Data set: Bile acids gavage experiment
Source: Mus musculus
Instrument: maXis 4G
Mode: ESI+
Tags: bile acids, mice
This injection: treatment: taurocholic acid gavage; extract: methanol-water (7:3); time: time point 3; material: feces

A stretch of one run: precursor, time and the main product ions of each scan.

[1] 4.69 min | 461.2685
(120.0852 | 123);
(144.1059 | 93);
(151.1154 | 52);
(174.1092 | 76);
(225.1061 | 62);
(228.0445 | 114);
(229.0729 | 48);
(267.1749 | 50);
(277.0975 | 47);
(389.2494 | 1000);
(390.2028 | 45);
(390.2545 | 211);
(444.2047 | 52);
(461.2670 | 306)

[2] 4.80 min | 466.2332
(84.0857 | 133);
(86.1018 | 250);
(112.0785 | 246);
(124.1135 | 263);
(126.1313 | 148);
(152.1041 | 134);
(160.0809 | 160);
(169.1335 | 252);
(172.1147 | 241);
(181.1342 | 796);
(182.1372 | 161);
(225.1583 | 1000);
(226.1631 | 215);
(303.0477 | 160)

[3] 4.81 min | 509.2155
(86.1021 | 105);
(105.0764 | 101);
(149.1002 | 109);
(184.0732 | 510);
(197.0829 | 85);
(216.1101 | 100);
(355.2632 | 128);
(411.2479 | 1000);
(412.2511 | 229);
(413.2610 | 320);
(414.2728 | 90);
(429.2616 | 234);
(507.2748 | 98);
(507.3330 | 103)

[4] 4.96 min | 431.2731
(112.0270 | 116);
(118.0902 | 108);
(119.0900 | 95);
(120.0824 | 115);
(131.0915 | 110);
(135.1159 | 158);
(147.1191 | 105);
(149.1351 | 94);
(175.1171 | 81);
(187.1499 | 144);
(223.1449 | 82);
(239.1729 | 98);
(279.2134 | 90);
(431.2719 | 1000)

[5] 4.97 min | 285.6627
(105.0733 | 316);
(131.0899 | 434);
(145.1027 | 472);
(147.1192 | 278);
(159.1189 | 462);
(161.1346 | 306);
(193.0384 | 299);
(197.1108 | 451);
(206.1153 | 408);
(215.1193 | 887);
(217.0744 | 361);
(224.1244 | 1000);
(269.1054 | 820);
(271.1198 | 354)

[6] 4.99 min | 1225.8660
(355.2610 | 96);
(356.2633 | 24);
(373.2712 | 332);
(374.2742 | 85);
(391.2816 | 289);
(392.2849 | 74);
(409.2917 | 140);
(410.2964 | 39);
(817.5795 | 1000);
(818.5835 | 521);
(819.5872 | 146);
(820.5889 | 26)

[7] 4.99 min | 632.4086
(159.1151 | 61);
(160.1201 | 56);
(307.1474 | 127);
(337.2503 | 150);
(355.2630 | 1000);
(356.2637 | 352);
(373.2699 | 321);
(374.2722 | 261);
(391.2866 | 98);
(431.2733 | 689);
(432.2796 | 132);
(447.2327 | 145);
(465.2471 | 135);
(632.4084 | 359)

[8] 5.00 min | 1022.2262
(355.2615 | 395);
(356.2650 | 113);
(373.2712 | 1000);
(374.2744 | 259);
(375.2800 | 35);
(391.2813 | 648);
(392.2868 | 154);
(393.2919 | 34);
(409.2901 | 200);
(410.2952 | 50);
(817.5799 | 440);
(818.5814 | 208);
(819.5955 | 62);
(820.5823 | 24)

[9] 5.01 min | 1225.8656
(355.2609 | 172);
(356.2664 | 39);
(373.2722 | 539);
(374.2740 | 139);
(391.2827 | 365);
(392.2840 | 102);
(409.2922 | 195);
(410.2948 | 59);
(799.5732 | 61);
(800.5700 | 25);
(817.5820 | 1000);
(818.5856 | 519);
(819.5881 | 142);
(820.5992 | 21)

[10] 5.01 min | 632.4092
(86.1003 | 54);
(209.1526 | 51);
(311.2193 | 142);
(341.2214 | 53);
(355.2598 | 1000);
(356.2664 | 171);
(373.2744 | 374);
(374.2762 | 218);
(375.2834 | 64);
(431.2742 | 529);
(432.2800 | 108);
(447.2459 | 121);
(465.2528 | 54);
(632.4144 | 191)

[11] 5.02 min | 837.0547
(355.2616 | 87);
(373.2723 | 128);
(374.2730 | 34);
(391.2838 | 45);
(426.3193 | 114);
(427.3228 | 23);
(429.2581 | 36);
(431.2743 | 1000);
(432.2781 | 195);
(449.2859 | 35);
(632.4128 | 39);
(632.9135 | 31);
(633.4142 | 21)

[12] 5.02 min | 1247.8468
(356.2625 | 67);
(373.2698 | 92);
(391.2852 | 60);
(395.2851 | 54);
(426.3094 | 75);
(431.2224 | 56);
(431.2763 | 705);
(432.2787 | 216);
(433.2826 | 78);
(819.5831 | 53);
(838.4550 | 60);
(839.5631 | 1000);
(840.5698 | 482);
(841.5694 | 158)

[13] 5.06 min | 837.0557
(355.2599 | 63);
(356.2652 | 24);
(373.2710 | 145);
(374.2739 | 46);
(391.2826 | 32);
(426.3152 | 59);
(427.3209 | 20);
(431.2737 | 1000);
(432.2771 | 172);
(449.2826 | 27);
(632.4066 | 25);
(632.9135 | 27)

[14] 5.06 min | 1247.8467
(373.2716 | 50);
(426.3196 | 27);
(429.1919 | 27);
(431.2740 | 1000);
(432.2788 | 199);
(433.2806 | 38);
(449.2788 | 33);
(837.5526 | 32);
(839.5617 | 212);
(840.5646 | 100);
(841.5742 | 34)

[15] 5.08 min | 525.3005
(110.0747 | 55);
(144.1057 | 45);
(147.1099 | 52);
(148.0049 | 77);
(161.1331 | 57);
(331.0768 | 96);
(355.2629 | 50);
(363.2571 | 49);
(431.2741 | 63);
(447.2420 | 88);
(463.3000 | 78);
(464.3137 | 64);
(465.2542 | 80);
(525.2999 | 1000)

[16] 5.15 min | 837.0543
(373.2698 | 35);
(391.2813 | 45);
(426.3186 | 44);
(431.2736 | 1000);
(432.2776 | 194);
(632.4097 | 160);
(632.9122 | 127);
(633.4133 | 56)

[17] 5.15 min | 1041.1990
(373.2736 | 194);
(391.2815 | 291);
(392.2867 | 116);
(431.2676 | 183);
(632.4134 | 1000);
(632.9113 | 879);
(633.4133 | 507);
(633.9094 | 109);
(634.4152 | 80);
(817.5846 | 121);
(836.5540 | 569);
(837.0576 | 681);
(837.5579 | 420);
(838.0607 | 243)

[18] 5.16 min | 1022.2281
(355.2602 | 110);
(356.2635 | 21);
(373.2717 | 486);
(374.2741 | 142);
(375.2806 | 23);
(391.2812 | 1000);
(392.2845 | 293);
(393.2889 | 52);
(817.5786 | 556);
(818.5831 | 302);
(819.5880 | 94);
(820.5878 | 25)

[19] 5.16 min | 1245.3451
(391.2793 | 99);
(426.3196 | 495);
(427.3227 | 218);
(431.2731 | 426);
(432.2864 | 89);
(632.4138 | 148);
(817.5846 | 286);
(818.5880 | 132);
(836.5577 | 545);
(837.0576 | 677);
(837.5546 | 367);
(838.5573 | 106);
(839.5648 | 1000);
(840.5641 | 482)

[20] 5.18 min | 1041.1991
(355.2577 | 248);
(373.2700 | 525);
(391.2863 | 344);
(392.2843 | 215);
(431.2741 | 311);
(618.2339 | 245);
(632.4103 | 1000);
(632.9169 | 610);
(633.4105 | 636);
(638.1920 | 159);
(836.5549 | 447);
(837.0557 | 595);
(837.5620 | 217);
(839.5593 | 157)

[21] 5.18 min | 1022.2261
(355.2600 | 120);
(356.2655 | 47);
(373.2722 | 531);
(374.2738 | 161);
(391.2818 | 1000);
(392.2868 | 202);
(393.2886 | 39);
(520.2753 | 40);
(613.2832 | 100);
(616.2214 | 74);
(618.2426 | 59);
(817.5787 | 461);
(818.5829 | 211);
(819.5863 | 73)

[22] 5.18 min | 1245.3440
(426.3216 | 338);
(429.2597 | 80);
(431.2738 | 385);
(432.2759 | 113);
(632.9182 | 86);
(817.5791 | 146);
(818.5765 | 73);
(819.5858 | 63);
(836.5510 | 121);
(837.0541 | 121);
(837.5536 | 168);
(839.5643 | 1000);
(840.5723 | 305);
(841.5693 | 70)

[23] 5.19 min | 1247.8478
(373.2667 | 84);
(391.2802 | 166);
(392.2874 | 130);
(426.2929 | 78);
(426.3247 | 219);
(429.2534 | 82);
(431.2728 | 480);
(432.2830 | 243);
(449.2888 | 87);
(839.5597 | 1000);
(840.4191 | 81);
(840.5570 | 544);
(841.3526 | 80);
(841.5673 | 168)

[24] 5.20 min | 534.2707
(411.2193 | 145);
(429.2307 | 214);
(430.2294 | 105);
(447.2427 | 651);
(448.2482 | 168);
(465.2477 | 1000);
(466.2518 | 331);
(483.2607 | 695);
(485.2643 | 58);
(511.2563 | 90);
(531.3253 | 374);
(531.3669 | 95);
(532.3274 | 238);
(532.3772 | 76)

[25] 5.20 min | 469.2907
(159.1181 | 93);
(161.1349 | 83);
(337.2504 | 67);
(355.2621 | 463);
(356.2654 | 118);
(373.2727 | 150);
(391.2847 | 80);
(429.2281 | 213);
(430.2310 | 67);
(431.2741 | 1000);
(446.2816 | 74);
(447.2408 | 809);
(448.2462 | 189);
(465.2493 | 281)

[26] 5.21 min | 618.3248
(148.0062 | 1000);
(163.1126 | 375);
(197.1292 | 416);
(263.1391 | 360);
(328.2000 | 761);
(356.1961 | 426);
(393.2373 | 433);
(477.9938 | 376);
(484.2451 | 547);
(502.2593 | 723);
(503.2563 | 395);
(520.2704 | 365);
(536.2545 | 425);
(540.0020 | 672)

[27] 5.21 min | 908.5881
(131.0529 | 79);
(355.2598 | 78);
(373.2690 | 135);
(431.2737 | 149);
(432.2867 | 132);
(464.2775 | 1000);
(465.2877 | 265);
(482.2915 | 148);
(497.2648 | 126);
(497.3141 | 93);
(499.2949 | 90);
(500.3070 | 328);
(501.1965 | 103);
(501.3192 | 90)

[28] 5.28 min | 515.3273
(131.0875 | 220);
(133.1040 | 99);
(135.1215 | 90);
(146.1017 | 72);
(159.1170 | 81);
(191.1369 | 106);
(260.1730 | 77);
(285.1329 | 91);
(343.1139 | 87);
(350.2326 | 75);
(401.0941 | 85);
(402.1449 | 74);
(513.3127 | 298);
(515.3322 | 1000)

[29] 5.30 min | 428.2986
(121.1042 | 294);
(147.1184 | 260);
(159.1195 | 256);
(163.1134 | 221);
(228.0493 | 398);
(249.1819 | 458);
(274.0520 | 446);
(327.1167 | 386);
(337.2583 | 285);
(349.2356 | 306);
(355.2628 | 1000);
(356.2707 | 410);
(426.2522 | 227);
(428.2950 | 914)

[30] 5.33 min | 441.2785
(107.0872 | 125);
(120.0818 | 101);
(136.0670 | 87);
(149.1304 | 81);
(155.0362 | 73);
(157.1040 | 70);
(197.1389 | 91);
(205.0786 | 88);
(263.0901 | 168);
(281.0933 | 79);
(303.1092 | 79);
(351.2540 | 85);
(353.2057 | 123);
(441.2803 | 1000)
